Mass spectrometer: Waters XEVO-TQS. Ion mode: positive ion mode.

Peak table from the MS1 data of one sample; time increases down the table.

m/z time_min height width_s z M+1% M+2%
251.771 8.17 6.9e7 39 - - -
251.643 8.17 5.8e7 39 - - -
717.308 8.17 3.5e7 27 - - -
253.949 8.17 3.5e7 16 - - -
671.853 8.17 3.2e7 14 - - -
498.990 8.17 3.1e7 16 - - -
717.372 8.17 3.0e7 20 - - -
849.446 8.17 2.9e7 8 - - -
673.197 8.17 2.9e7 22 - - -
847.909 8.17 2.7e7 22 - - -
803.864 8.17 2.7e7 16 - - -
658.600 8.21 4.6e7 55 - - -
172.046 8.21 4.4e7 41 - - -
172.110 8.21 4.2e7 39 - - -
171.982 8.21 4.0e7 43 - - -
847.973 8.21 3.9e7 33 - - -
171.790 8.21 3.8e7 39 - - -
658.216 8.21 3.6e7 27 - - -
172.238 8.21 3.6e7 33 - - -
584.398 8.21 3.4e7 24 - - -
628.766 8.21 3.3e7 18 - - -
673.069 8.21 3.3e7 27 - - -
584.142 8.21 3.2e7 22 - - -
744.517 8.21 3.1e7 10 - - -
171.597 8.21 3.0e7 29 - - -
551.490 8.21 2.8e7 12 - - -
658.856 8.24 4.2e7 27 - - -
658.344 8.24 4.0e7 27 - - -
658.984 8.24 3.9e7 10 - - -
658.280 8.24 3.9e7 24 - - -
658.408 8.24 3.8e7 22 - - -
171.661 8.24 3.7e7 33 - - -
627.933 8.24 3.5e7 22 - - -
499.566 8.24 3.1e7 24 - - -
629.022 8.24 3.1e7 20 - - -
614.297 8.34 1.0e8 12 - - -
614.233 8.34 9.9e7 12 - - -
614.361 8.34 9.4e7 12 - - -
614.425 8.34 9.3e7 10 - - -
614.617 8.34 8.1e7 10 - - -
